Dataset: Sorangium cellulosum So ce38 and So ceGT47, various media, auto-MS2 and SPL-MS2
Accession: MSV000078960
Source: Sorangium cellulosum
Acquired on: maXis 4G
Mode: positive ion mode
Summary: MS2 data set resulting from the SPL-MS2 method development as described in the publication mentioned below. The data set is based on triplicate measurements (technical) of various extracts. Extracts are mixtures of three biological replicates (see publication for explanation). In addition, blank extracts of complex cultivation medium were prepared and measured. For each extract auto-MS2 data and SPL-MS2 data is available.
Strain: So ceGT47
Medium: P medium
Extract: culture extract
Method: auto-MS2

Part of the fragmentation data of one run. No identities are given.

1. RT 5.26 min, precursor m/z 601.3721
strong (>30%): 530.7924 531.2944 587.3337
medium (5-30%): 587.8342 531.7964 449.2131 573.3380 423.7440 474.2485 573.8370 409.7478 581.6758 376.1884 588.3316 314.1716 532.2961 541.3318 240.1340

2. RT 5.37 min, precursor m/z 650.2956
strong (>30%): 501.2576 227.1753 501.7580 345.2241 199.1815 536.7772 229.1549 537.2781
medium (5-30%): 298.2113 460.2499 282.1803 326.2047 211.1439 502.2571 589.2905 443.2652 537.7775 219.1487

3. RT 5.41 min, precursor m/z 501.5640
strong (>30%): 230.1136 213.0872 337.2234
medium (5-30%): 261.1237 252.1347 233.1287 245.1284 408.1920 365.2190 399.2000 318.1457 329.1861 301.1904 217.1328 476.2526 183.1501 390.1814 302.1493

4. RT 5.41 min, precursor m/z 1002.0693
strong (>30%): 594.3242 772.4019 365.2185 595.3259
medium (5-30%): 337.2235 230.1146 773.4059 741.3917 744.4061 366.2200 984.4862 838.4495 261.1229 596.3287 505.2448 577.2973 742.3983 528.2798

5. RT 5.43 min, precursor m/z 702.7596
strong (>30%): 664.3297 239.1031 397.1726 228.1354 296.1245 665.3320 268.1659 412.1972 182.0810
medium (5-30%): 468.2077 329.1822 536.2823 384.2031 226.1189 216.0977 554.2914 535.9952 419.7164

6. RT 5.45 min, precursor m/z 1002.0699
strong (>30%): 594.3246 365.2192 772.4025 595.3272
medium (5-30%): 337.2259 744.4063 528.2794 233.1257 741.3909 773.4058 326.2070 984.4859 366.2219 577.2904 999.5139 230.1123 505.2419 780.4126

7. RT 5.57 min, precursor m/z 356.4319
strong (>30%): 243.1707 211.1811
medium (5-30%): 197.1651 239.1746 154.1604 244.1734

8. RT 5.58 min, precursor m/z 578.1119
strong (>30%): 471.2875 471.7875 229.1553
medium (5-30%): 187.1442 215.1394 326.2069 413.2020 472.2883 212.1029 521.8066 317.2203 416.2866 186.1237 298.1796 498.2904 263.1397 260.1960 414.7439

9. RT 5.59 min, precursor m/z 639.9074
strong (>30%): 257.1281 201.1400 229.1339 395.2291 411.2014
medium (5-30%): 258.1307 229.1545 542.2965 412.2042 543.2999 202.1439 215.1378 298.1765 579.3256 396.2333 217.1355 354.1828 330.2107

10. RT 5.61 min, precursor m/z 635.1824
strong (>30%): 228.1347 283.1767 495.3289 188.0708 396.2611
medium (5-30%): 205.0975 341.2184 578.3531 304.1666 257.1284 200.1402 621.3708 183.1130 211.1452 496.3309 418.2216 378.2477 284.1811

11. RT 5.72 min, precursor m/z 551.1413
strong (>30%): 230.1142 337.2235 365.2184
medium (5-30%): 217.1353 235.1452 263.1397 245.1296 213.0873 399.2013 252.1347 439.2906 338.2269 183.1510 211.1434 231.1163 360.1920 484.2912 236.1462

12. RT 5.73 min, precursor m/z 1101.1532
strong (>30%): 594.3230 838.4451
medium (5-30%): 365.2181 595.3259 839.4480 871.4708 609.3403 872.4741 847.4148 337.2221 230.1141 610.3407 596.3271 440.2525 840.4563 847.9141 1001.5060 360.1921

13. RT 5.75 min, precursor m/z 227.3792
strong (>30%): 199.1815 154.1601
medium (5-30%): 200.1835 184.1216 182.1542
weak (<5%): 171.1129 168.1395 155.1635

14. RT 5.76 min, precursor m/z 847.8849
strong (>30%): 745.3803 419.2284 611.3171 746.3825 639.3125 395.0866 205.0978 322.1384 227.1758 318.1818 838.9086 803.3939 469.2085 688.8259 630.3544 476.2502 573.3367 323.1409

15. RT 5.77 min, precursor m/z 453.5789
strong (>30%): 227.1787
medium (5-30%): 228.1799 199.1815

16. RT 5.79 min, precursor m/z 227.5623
strong (>30%): 199.1814 154.1603
medium (5-30%): 184.1213 200.1845 168.1386
weak (<5%): 155.1637 182.1545 171.1134

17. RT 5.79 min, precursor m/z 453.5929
strong (>30%): 227.1786
medium (5-30%): 228.1798 199.1816

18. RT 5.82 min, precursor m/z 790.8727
strong (>30%): 383.2289
medium (5-30%): 229.1548 384.2320 227.1756 286.1761 530.2961 261.1240 408.1908 562.2639 531.3013 627.3481 505.2448 233.1288 390.1819
weak (<5%): 217.1342 245.1293 453.3429 270.1449

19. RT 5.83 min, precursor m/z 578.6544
strong (>30%): 471.2871 413.2026 471.7879
medium (5-30%): 472.2886 526.2850 187.1449 317.2175 316.1490 186.1239 215.1391 498.2929 416.2852 185.0927 414.2050 260.1979 326.2062 285.1918 528.3002

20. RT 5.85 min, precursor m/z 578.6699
strong (>30%): 471.2863 471.7872 413.2011
medium (5-30%): 498.2910 526.2844 317.2179 316.1510 326.2058 187.1439 215.1389 472.2887 521.8091 186.1246 429.2333 414.2031 342.2009 260.1961 280.1658

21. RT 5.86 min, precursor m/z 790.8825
strong (>30%): 383.2286
medium (5-30%): 229.1545 286.1754 530.2963 384.2310 261.1245 408.1920 233.1288 505.2440 471.2830 337.2241 245.1283 628.3538 627.3492 385.2350 562.2685
weak (<5%): 472.2896 217.1343

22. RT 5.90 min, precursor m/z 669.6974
strong (>30%): 279.1340
medium (5-30%): 329.1803 251.1202 385.2436 439.2911 326.2066 392.2202 254.1501 203.1176 211.1439 258.1469 215.1393 229.1568 440.2881 280.1377 228.1334 252.1260 341.2187

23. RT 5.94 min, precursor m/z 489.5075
strong (>30%): 217.1369 245.1308 245.1867
medium (5-30%): 183.1486 218.1393 211.1443 342.2384 279.1702 376.2227 358.2131 227.1763 246.1332 246.1875 172.1164 377.2249 199.1809 343.2419 213.1610

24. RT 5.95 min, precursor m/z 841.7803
strong (>30%): 442.2660
medium (5-30%): 443.2689 653.3389 254.1497 625.3472 226.1545 654.3432 372.2003 497.2524 311.1725 400.1979 554.2706 626.3452 628.3450 467.2606
weak (<5%): 743.4046 444.2688 189.1239

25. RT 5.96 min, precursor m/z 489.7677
strong (>30%): 217.1373 245.1306
medium (5-30%): 245.1866 183.1495 211.1456 342.2381 227.1733 219.1385 218.1417 376.2242 172.1158 279.1708 246.1327 213.1594 263.1343 358.2130 246.1883 377.2263

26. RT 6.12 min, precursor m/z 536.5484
strong (>30%): 326.2079 229.1556
medium (5-30%): 327.2106 230.1588 498.3004
weak (<5%): 308.1604 328.2136 195.1124 183.1132

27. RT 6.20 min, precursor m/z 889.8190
strong (>30%): 383.2287 627.3488
medium (5-30%): 384.2319 628.3501 229.1551 360.1941 245.1288 286.1762 507.2602 263.1398 479.2600 217.1340 791.4132 399.2037 530.2972 790.4169
weak (<5%): 661.3289 629.3522

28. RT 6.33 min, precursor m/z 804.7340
strong (>30%): 419.2277 639.3126 611.3181 318.1814 487.2181 476.2482 322.1392 329.1498 205.0966 323.1393 621.3026 401.2180 640.3150 272.1626 420.2303 448.2536 526.2273 221.0913

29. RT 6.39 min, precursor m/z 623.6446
strong (>30%): 229.1546 281.1496 212.1032
medium (5-30%): 309.1443 395.1909 606.3102 230.1583 263.1404 264.1392 440.2500 447.2271 245.1281 621.3481 227.1748 211.1454 183.1510 358.2101 441.2522

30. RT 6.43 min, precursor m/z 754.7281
strong (>30%): 510.2340 284.1973 363.1669 528.2443 199.1810 306.1442 403.2685 267.1346 227.1761 471.2236 375.2025 736.4001 589.3322 324.1544 431.2642 610.3115 205.0987 737.4037

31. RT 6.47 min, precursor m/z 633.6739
strong (>30%): 242.1505 355.2341 327.2379
medium (5-30%): 279.1708 356.2370 243.1544 310.2109 171.1125 229.1588 328.2427 441.3295 227.1744 440.3203 409.7028 468.3214 272.1772 344.1942 392.2555

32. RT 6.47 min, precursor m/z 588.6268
strong (>30%): 362.2073 245.1289 217.1343 265.1543 363.2112
medium (5-30%): 227.1744 211.1452 263.1413 246.1306 229.1556 212.1497 475.2955 231.1282 241.1513 360.2281
weak (<5%): 266.1577 324.2312 199.1835

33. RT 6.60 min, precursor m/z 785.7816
strong (>30%): 225.2216 243.2325
medium (5-30%): 226.2250 244.2352 207.2105 654.8380 375.2747 654.3332 261.2409 303.2326
weak (<5%): 714.7466 616.8712 673.3818 775.0791 571.3566 415.2640 714.0797 376.2782

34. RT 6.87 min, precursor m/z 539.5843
strong (>30%): 313.1549 227.1756 199.1810
medium (5-30%): 233.1646 314.1589 261.1599 200.1841 166.0873 228.1790 537.2919 234.1669 267.1491 383.2958
weak (<5%): 229.1818 262.1638 192.0670 426.2354 517.2927

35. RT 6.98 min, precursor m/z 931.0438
strong (>30%): 799.4335 475.2908 456.2450 700.3689 800.4354 536.2705 476.2938 701.3721 553.2952 782.4058 686.3483
medium (5-30%): 655.3443 344.1962 683.3387 700.8801 245.1285 783.4062 801.4395

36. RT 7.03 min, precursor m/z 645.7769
strong (>30%): 272.1758 300.1707
medium (5-30%): 413.2543 273.1788 301.1733 215.1393 233.1503 346.2336 328.2220 255.1491 514.3024 200.1441
weak (<5%): 627.3835 368.2329 414.2568 496.2895 283.1445 227.1540

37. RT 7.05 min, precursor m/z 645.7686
strong (>30%): 272.1759 300.1707
medium (5-30%): 233.1498 215.1397 413.2549 273.1787 255.1500 346.2333 301.1738 514.3024 328.2248 627.3834 347.2350 496.2904 414.2564 368.2365 590.3367 187.0872

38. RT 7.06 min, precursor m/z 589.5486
strong (>30%): 326.2073 236.1398
medium (5-30%): 229.1551 264.1345 219.1127 327.2096 237.1430
weak (<5%): 230.1600 265.1375 220.1158

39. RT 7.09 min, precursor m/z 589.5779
strong (>30%): 326.2072 236.1400 229.1547
medium (5-30%): 219.1130 264.1346 327.2097 237.1414 230.1584
weak (<5%): 265.1386 328.2131

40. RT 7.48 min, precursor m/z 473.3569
strong (>30%): 323.3058 306.2798
medium (5-30%): 307.2812 324.3090 341.3173
weak (<5%): 325.3086 401.3138 419.3258

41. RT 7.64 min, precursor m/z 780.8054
strong (>30%): 355.2339 242.1499 327.2388 468.3171
medium (5-30%): 615.3846 502.3003 440.3223 356.2376 261.1598 233.1655 313.1543 389.2180 426.2371 587.3912 616.3898 328.2433 469.3195 474.3055

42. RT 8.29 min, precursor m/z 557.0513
strong (>30%): 385.1472 367.1361 281.1010 453.1720 398.1787 299.1093 471.1833 368.1379 195.0621 300.1141
medium (5-30%): 472.1850 213.0747 546.2502 545.2506 256.1438 284.1398 517.2538 454.1748

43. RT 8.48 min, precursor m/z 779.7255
strong (>30%): 293.1320 236.1108 293.0979 585.2219 567.2104
medium (5-30%): 311.1089 294.1361 294.1006 237.1142 568.2145 380.1651 586.2236 295.1276 275.0898 398.1737 381.1681 188.0565 332.1097

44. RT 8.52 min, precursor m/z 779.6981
strong (>30%): 236.1111 293.1316 293.0988 585.2230
medium (5-30%): 567.2123 311.1075 294.1360 586.2251 568.2126 237.1149 398.1745 238.1056 294.1004 295.1333 587.2188 332.1094 380.1636 295.1007

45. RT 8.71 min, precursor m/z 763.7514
strong (>30%): 293.1315 236.1106 569.2274 277.1038
medium (5-30%): 382.1789 294.1339 237.1144 570.2297 364.1686 571.2261 508.2079 278.1070 295.1166 216.0869 383.1801
weak (<5%): 572.2344 734.4160 259.0915

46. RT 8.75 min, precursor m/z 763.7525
strong (>30%): 293.1326 236.1109 569.2258 277.1038
medium (5-30%): 294.1353 382.1793 508.2102 237.1138 570.2302 295.1161 364.1682 216.0877 278.1073 571.2296 259.0931
weak (<5%): 383.1821 551.2198 509.2143

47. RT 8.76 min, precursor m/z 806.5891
strong (>30%): 293.1319 569.2272 277.1031 236.1108
medium (5-30%): 570.2292 382.1794 294.1350 295.1149 364.1678 237.1137 508.2083 188.0556 383.1811 571.2287 278.1060 216.0854
weak (<5%): 297.1288 587.2351

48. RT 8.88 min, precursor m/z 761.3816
strong (>30%): 332.2065 314.1958
medium (5-30%): 333.2108 296.1851 266.1750 254.1740 315.1990 334.2148
weak (<5%): 293.1323 663.4037 267.1796 278.1728 236.1669

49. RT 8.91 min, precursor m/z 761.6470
strong (>30%): 332.2068 314.1954
medium (5-30%): 333.2101 266.1757 296.1862 254.1745 315.1991 663.4058
weak (<5%): 334.2135 236.1100 544.7913 492.2997 759.3982 729.5621 637.3390 267.1812 236.1642 573.5168

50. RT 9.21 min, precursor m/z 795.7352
strong (>30%): 293.1328 236.1113
medium (5-30%): 398.1747 380.1639 294.1352 237.1138 399.1774
weak (<5%): 381.1662 295.1302 238.1082

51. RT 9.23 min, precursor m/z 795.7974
strong (>30%): 293.1325 236.1114
medium (5-30%): 398.1743 294.1351 380.1643 237.1142 381.1662
weak (<5%): 399.1771 295.1306 238.1083

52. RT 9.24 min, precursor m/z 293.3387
strong (>30%): 236.1109
medium (5-30%): 265.1376 237.1138 238.1051
weak (<5%): 266.1403 152.0173

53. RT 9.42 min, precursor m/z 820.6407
strong (>30%): 307.1476 583.2407 250.1262 277.1032
medium (5-30%): 396.1951 308.1494 584.2427 522.2260 378.1852 585.2402 251.1310 295.1146 216.0870 278.1061 220.0808 188.0553 397.1999 647.8519

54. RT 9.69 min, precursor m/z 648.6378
strong (>30%): 250.1263 630.3455 612.3337 594.3226
medium (5-30%): 278.1213 631.3483 400.1941 372.1978 576.3130 595.3257 460.2131 251.1298 268.1375 266.1201 354.1882 613.3374 252.1238 396.1961

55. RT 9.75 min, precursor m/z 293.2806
strong (>30%): 236.1107
medium (5-30%): 265.1371 237.1136
weak (<5%): 238.1089 266.1400

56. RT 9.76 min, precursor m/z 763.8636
strong (>30%): 236.1112 293.1325 382.1801
medium (5-30%): 294.1350 237.1137 383.1816 238.1075
weak (<5%): 254.1216 295.1294

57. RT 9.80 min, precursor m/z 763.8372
strong (>30%): 293.1323 236.1111 382.1798
medium (5-30%): 294.1353 237.1140 383.1816
weak (<5%): 295.1293 238.1080 254.1216

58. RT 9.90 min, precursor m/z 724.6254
strong (>30%): 155.0719 345.1557 259.1186 241.1079 277.1269 173.0813 539.2106 327.1440 367.1378
medium (5-30%): 346.1571 625.2435 453.1664 471.1870 449.1987 458.2014 707.3069 557.2130 604.6480

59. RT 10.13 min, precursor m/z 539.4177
strong (>30%): 367.1364 281.0998 453.1711
medium (5-30%): 195.0631 368.1407 454.1762 534.2534 282.1021 517.2264 367.3178 283.1046 468.1615 263.1770
weak (<5%): 521.2682 250.1309 299.1033

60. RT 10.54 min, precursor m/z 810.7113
strong (>30%): 250.1263 307.1476 396.1965
medium (5-30%): 259.1177 418.1751 251.1302 397.1990 327.1448 241.1087 308.1498 345.1568 431.1891 625.2402 453.1750 367.1371 471.1840 155.0719 415.2113
